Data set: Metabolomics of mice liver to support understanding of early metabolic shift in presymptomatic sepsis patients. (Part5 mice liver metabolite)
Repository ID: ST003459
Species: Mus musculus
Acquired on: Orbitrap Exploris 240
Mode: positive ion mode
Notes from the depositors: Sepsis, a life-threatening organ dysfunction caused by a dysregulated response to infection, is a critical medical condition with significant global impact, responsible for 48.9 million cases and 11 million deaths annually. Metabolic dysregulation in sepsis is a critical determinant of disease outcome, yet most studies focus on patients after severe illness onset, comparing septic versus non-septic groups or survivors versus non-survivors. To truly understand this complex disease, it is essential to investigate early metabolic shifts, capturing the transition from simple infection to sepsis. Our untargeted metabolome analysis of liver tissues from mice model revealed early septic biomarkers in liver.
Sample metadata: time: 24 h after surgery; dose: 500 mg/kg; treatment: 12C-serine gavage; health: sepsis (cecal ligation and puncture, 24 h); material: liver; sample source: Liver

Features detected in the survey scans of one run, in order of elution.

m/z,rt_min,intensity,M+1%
518.813,11.54,6.3e4,-
300.290,11.54,5.9e4,-
806.570,11.54,5.5e4,-
617.385,11.54,5.5e4,-
297.279,11.55,7.5e4,-
818.605,11.55,6.7e4,-
153.127,11.55,5.9e4,-
93.070,11.55,5.6e4,-
554.410,11.56,1.7e5,-
557.348,11.56,9.8e4,-
747.565,11.56,7.5e4,-
267.231,11.56,7.4e4,-
280.263,11.56,5.9e4,-
571.461,11.57,3.2e5,21
535.335,11.57,9.1e4,-
258.214,11.57,8.7e4,-
472.780,11.57,7.2e4,-
295.226,11.57,7.2e4,-
215.126,11.57,6.7e4,-
313.310,11.57,5.3e4,-
111.080,11.58,7.8e4,-
67.054,11.58,5.7e4,-
540.410,11.59,7.4e4,-
319.284,11.59,7.0e4,-
495.224,11.59,6.0e4,-
253.946,11.59,5.6e4,-
277.180,11.60,9.4e4,-
99.080,11.60,9.1e4,-
249.206,11.60,7.8e4,-
326.147,11.60,6.3e4,-
595.372,11.61,8.9e4,-
288.290,11.61,7.5e4,-
225.185,11.61,5.8e4,-
340.358,11.62,2.0e5,31
426.324,11.62,9.9e4,-
469.329,11.62,8.4e4,-
113.096,11.62,6.7e4,-
313.178,11.62,6.5e4,-
135.117,11.62,6.2e4,-
438.379,11.63,6.1e5,-
394.353,11.63,2.9e5,-
481.817,11.63,8.5e4,-
85.101,11.63,8.1e4,-
477.301,11.63,7.4e4,-
624.236,11.63,6.8e4,-
371.363,11.65,2.9e5,-
377.326,11.65,1.4e5,-
679.341,11.65,8.4e4,-
834.612,11.65,8.4e4,-
253.180,11.65,8.1e4,-
123.055,11.65,7.0e4,-
187.096,11.65,6.2e4,-
255.232,11.66,4.5e5,21
272.258,11.66,2.0e5,-
277.214,11.66,1.5e5,-
185.154,11.66,7.3e4,-
529.332,11.66,6.9e4,-
617.384,11.66,6.8e4,-
339.251,11.67,1.2e5,-
119.086,11.67,6.6e4,-
653.407,11.67,6.5e4,-
315.253,11.68,5.1e5,19
471.796,11.68,8.0e4,-
337.235,11.68,7.9e4,-
600.698,11.68,7.1e4,-
131.070,11.68,6.6e4,-
489.314,11.68,6.1e4,-
129.091,11.69,8.4e4,-
395.356,11.69,6.8e4,-
177.956,11.69,6.5e4,-
393.298,11.70,2.5e5,-
746.562,11.70,2.4e5,39
315.134,11.70,8.5e4,-
207.174,11.70,6.0e4,-
260.194,11.70,5.8e4,-
609.380,11.71,9.0e4,-
503.799,11.71,7.6e4,-
197.117,11.71,7.1e4,-
623.388,11.71,6.3e4,-
402.358,11.72,1.0e5,-
213.160,11.72,9.3e4,-
477.301,11.72,7.4e4,-
587.868,11.72,6.9e4,-
481.891,11.72,6.9e4,-
291.195,11.72,6.8e4,-
684.203,11.72,6.4e4,-
183.138,11.73,8.5e4,-
388.342,11.73,8.0e4,-
213.185,11.73,8.0e4,-
557.348,11.73,7.3e4,-
88.022,11.73,7.1e4,-
244.191,11.73,6.8e4,-
319.284,11.73,6.4e4,-
427.378,11.74,2.5e5,-
270.316,11.74,1.4e5,-
241.180,11.74,7.3e4,-
397.272,11.74,6.7e4,-
233.175,11.74,6.2e4,-
372.319,11.75,2.7e5,-
448.350,11.75,5.9e4,-
554.176,11.77,6.0e5,51
371.101,11.77,3.5e5,35
537.149,11.77,1.2e5,-
449.360,11.77,9.8e4,-
336.326,11.77,7.7e4,-
521.829,11.77,7.5e4,-
394.301,11.77,7.2e4,-
143.070,11.77,6.9e4,-
89.085,11.78,8.0e4,-
123.055,11.78,6.1e4,-
168.102,11.78,5.9e4,-
131.070,11.79,6.0e4,-
246.178,11.79,5.9e4,-
658.510,11.80,5.8e5,32
311.164,11.80,9.9e4,-
197.154,11.80,8.7e4,-
444.405,11.80,8.5e4,-
125.032,11.80,8.1e4,-
196.126,11.80,6.2e4,-
152.969,11.80,5.8e4,-
103.050,11.80,5.5e4,-
573.358,11.81,8.1e4,-
518.812,11.81,7.6e4,-
207.174,11.81,5.9e4,-
774.556,11.82,6.8e4,-
246.862,11.82,6.6e4,-
106.086,11.82,6.0e4,-
614.484,11.83,6.8e5,33
70.065,11.83,8.3e4,-
291.195,11.83,7.8e4,-
190.988,11.83,7.4e4,-
395.356,11.83,6.6e4,-
269.211,11.83,6.0e4,-
730.531,11.84,1.1e5,-
97.101,11.84,6.7e4,-
467.301,11.84,6.5e4,-
88.022,11.84,6.1e4,-
181.987,11.84,5.9e4,-
369.384,11.85,2.0e5,-
271.206,11.85,1.1e5,-
469.295,11.85,9.2e4,-
103.075,11.85,7.6e4,-
197.117,11.85,7.0e4,-
229.143,11.85,6.6e4,-
517.778,11.86,6.6e4,-
139.075,11.88,8.0e4,-
70.073,11.88,8.0e4,-
631.893,11.88,7.3e4,-
347.126,11.88,7.1e4,-
192.008,11.88,5.6e4,-
565.855,11.89,8.0e4,-
297.242,11.89,7.8e4,-
154.123,11.89,7.8e4,-
172.170,11.89,7.1e4,-
85.101,11.89,6.5e4,-
144.102,11.89,6.2e4,-
144.983,11.91,7.5e4,-
343.296,11.91,7.2e4,-
495.224,11.91,7.2e4,-
670.232,11.91,5.9e4,-
440.410,11.92,5.7e5,32
686.505,11.92,1.6e5,44
177.956,11.92,7.8e4,-
760.463,11.92,7.1e4,-
287.149,11.92,7.0e4,-
377.229,11.93,2.2e5,-
537.463,11.93,6.3e4,-
270.279,11.94,1.4e5,-
643.482,11.94,9.4e4,-
241.216,11.94,9.4e4,-
348.274,11.94,9.1e4,-
215.126,11.94,7.7e4,-
319.284,11.94,6.8e4,-
127.075,11.95,7.9e4,-
253.142,11.95,7.7e4,-
631.392,11.95,7.6e4,-
111.080,11.95,7.0e4,-
257.248,11.95,6.1e4,-
361.222,11.95,6.0e4,-
679.341,11.96,7.7e4,-
303.253,11.96,7.4e4,-
313.310,11.96,6.6e4,-
440.869,11.96,6.4e4,-
364.834,11.97,7.8e4,-
331.889,11.97,6.4e4,-
185.154,11.97,6.2e4,-
538.539,11.97,6.0e4,-
127.112,11.97,5.9e4,-
642.479,11.98,2.2e5,-
193.143,11.98,9.0e4,-
543.842,11.98,7.9e4,-
200.165,11.98,7.8e4,-
184.133,11.98,6.7e4,-
174.962,11.98,6.4e4,-
106.086,11.98,5.8e4,-
300.290,12.00,3.9e5,21
388.394,12.00,2.4e5,-
84.044,12.00,8.3e4,-
579.362,12.00,7.3e4,-
225.185,12.00,6.6e4,-
244.227,12.00,6.4e4,-
591.496,12.00,5.5e4,-
598.453,12.01,3.0e5,38
322.272,12.01,9.3e4,-
315.134,12.01,8.0e4,-
103.050,12.01,7.4e4,-
491.310,12.01,7.1e4,-
481.891,12.01,7.1e4,-
230.183,12.01,6.6e4,-
533.280,12.02,1.4e5,-
153.127,12.02,7.6e4,-
343.296,12.02,7.5e4,-
556.442,12.02,6.0e4,-
564.359,12.04,7.7e4,-
565.855,12.04,7.6e4,-
246.862,12.04,6.4e4,-
168.102,12.04,6.1e4,-
103.075,12.04,5.8e4,-
521.829,12.05,7.7e4,-
187.133,12.05,7.5e4,-
131.070,12.05,7.4e4,-
528.767,12.05,6.0e4,-
481.818,12.06,6.3e5,-
149.961,12.06,5.3e5,-
507.793,12.06,4.3e5,-
521.773,12.06,3.8e5,-
131.961,12.06,3.7e5,-
181.987,12.06,3.4e5,-
269.211,12.06,8.1e4,-
287.269,12.06,7.7e4,-
193.970,12.06,7.6e4,-
551.345,12.06,7.5e4,-
279.232,12.06,7.4e4,-
477.301,12.06,6.9e4,-
617.384,12.06,6.5e4,-
144.983,12.06,6.4e4,-
158.118,12.06,6.2e4,-
452.395,12.06,6.1e4,-
538.538,12.07,5.5e4,-
148.097,12.08,6.1e4,-
347.125,12.08,6.1e4,-
587.868,12.09,7.1e4,-
135.102,12.09,6.9e4,-
207.159,12.09,6.4e4,-
491.309,12.09,6.4e4,-
143.107,12.09,6.0e4,-
848.514,12.09,6.0e4,-
554.429,12.10,3.1e5,32
746.563,12.10,8.9e4,-
595.372,12.10,7.9e4,-
601.374,12.10,6.8e4,-
150.112,12.10,6.4e4,-
213.185,12.10,6.3e4,-
579.361,12.12,9.1e4,-
285.298,12.12,8.5e4,-
237.185,12.13,7.1e4,-
483.816,12.13,6.5e4,-
448.350,12.13,6.5e4,-
388.342,12.14,1.5e5,-
86.060,12.14,9.1e4,-
600.698,12.14,7.4e4,-
246.178,12.14,7.4e4,-
702.536,12.15,1.5e5,-
163.075,12.15,7.2e4,-
653.406,12.15,6.8e4,-
221.154,12.15,5.6e4,-
215.126,12.16,6.2e4,-
225.185,12.16,6.1e4,-
106.086,12.16,5.6e4,-
489.314,12.17,7.3e4,-
309.227,12.17,7.2e4,-
151.112,12.18,9.1e4,-
469.329,12.18,7.1e4,-
206.988,12.18,6.4e4,-
174.962,12.18,6.1e4,-
337.932,12.18,5.8e4,-
700.427,12.18,5.6e4,-
658.510,12.19,1.7e5,47
434.852,12.19,8.8e4,-
361.222,12.19,6.6e4,-
472.780,12.19,6.5e4,-
142.123,12.19,6.3e4,-
154.123,12.19,6.3e4,-
573.358,12.19,6.1e4,-
218.211,12.19,5.9e4,-
207.174,12.19,5.8e4,-
549.455,12.19,5.7e4,-
319.284,12.19,5.5e4,-
246.243,12.19,5.3e4,-
510.400,12.20,3.0e5,31
466.374,12.20,2.3e5,-
528.768,12.20,6.7e4,-
135.102,12.20,6.6e4,-
415.211,12.20,5.5e4,-
123.055,12.21,7.1e4,-
431.778,12.21,6.3e4,-
172.170,12.21,6.2e4,-
344.316,12.22,1.8e5,-
595.372,12.22,9.5e4,-
99.080,12.22,8.2e4,-
599.456,12.22,6.5e4,-
365.303,12.22,6.2e4,-
614.484,12.24,2.3e5,30
267.230,12.24,9.8e4,-
393.297,12.24,5.8e4,-
89.964,12.25,6.5e4,-
257.248,12.25,6.5e4,-
114.055,12.25,5.7e4,-
297.279,12.26,1.8e5,-
337.272,12.26,1.0e5,-
135.117,12.26,8.8e4,-
203.053,12.26,5.8e4,-
479.371,12.27,3.5e5,-
309.240,12.27,1.1e5,-
380.337,12.27,6.7e4,-
282.204,12.27,6.2e4,-
150.113,12.27,5.8e4,-
135.969,12.27,5.5e4,-
570.458,12.28,2.6e5,36
144.102,12.28,6.5e4,-
70.073,12.28,6.3e4,-
556.441,12.28,6.3e4,-
237.185,12.29,6.7e4,-
174.962,12.29,6.1e4,-
73.969,12.29,5.9e4,-
131.070,12.30,6.8e4,-
474.415,12.31,1.1e5,-
642.479,12.32,2.0e5,37
422.347,12.32,1.0e5,-
397.272,12.32,6.4e4,-
495.345,12.32,6.2e4,-
187.096,12.32,5.5e4,-
526.431,12.34,2.9e5,33
287.258,12.34,7.2e4,-
129.048,12.34,5.6e4,-
313.310,12.34,5.5e4,-
285.206,12.34,5.4e4,-
184.133,12.35,6.9e4,-
181.987,12.35,6.6e4,-
218.211,12.35,6.5e4,-
653.406,12.35,6.0e4,-
543.842,12.36,7.8e4,-
331.889,12.36,6.5e4,-
600.698,12.36,6.2e4,-
598.453,12.38,2.5e5,-
88.022,12.38,6.7e4,-
267.268,12.38,6.5e4,-
153.127,12.38,5.6e4,-
482.405,12.39,3.0e5,34
327.078,12.39,7.2e4,-
230.183,12.39,7.1e4,-
365.303,12.39,6.1e4,-
385.379,12.40,1.7e5,-
154.123,12.40,6.4e4,-
149.961,12.41,6.1e5,-
331.284,12.41,4.9e5,20
313.274,12.41,4.9e5,16
148.977,12.41,4.5e5,-
438.379,12.41,3.2e5,-
439.378,12.41,3.2e5,25
131.961,12.41,2.9e5,-
587.868,12.41,1.0e5,-
491.309,12.41,9.9e4,-
89.964,12.41,9.8e4,-
152.969,12.41,9.6e4,-
359.243,12.41,9.3e4,-
98.079,12.41,9.0e4,-
599.456,12.41,8.6e4,-
287.149,12.41,8.5e4,-
513.417,12.41,8.5e4,-
287.269,12.41,8.3e4,-
617.384,12.41,8.2e4,-
609.881,12.41,7.8e4,-
197.117,12.41,7.7e4,-
269.211,12.41,7.6e4,-
113.096,12.41,7.5e4,-
121.954,12.41,7.5e4,-
595.371,12.41,7.2e4,-
496.421,12.41,7.2e4,-
183.174,12.41,7.1e4,-
631.393,12.41,7.1e4,-
187.133,12.41,6.9e4,-
343.296,12.41,6.8e4,-
415.211,12.41,6.7e4,-
106.086,12.41,6.6e4,-
297.242,12.41,6.4e4,-
289.274,12.42,3.1e5,-
369.240,12.42,9.9e4,-
244.191,12.42,8.9e4,-
326.147,12.42,8.0e4,-
246.178,12.42,7.1e4,-
446.802,12.42,7.0e4,-
139.075,12.42,6.9e4,-
440.870,12.42,6.3e4,-
333.300,12.43,2.4e5,-
427.303,12.43,2.3e5,-
394.353,12.43,2.2e5,-
480.374,12.43,1.0e5,-
127.075,12.43,6.7e4,-
554.428,12.45,2.4e5,37
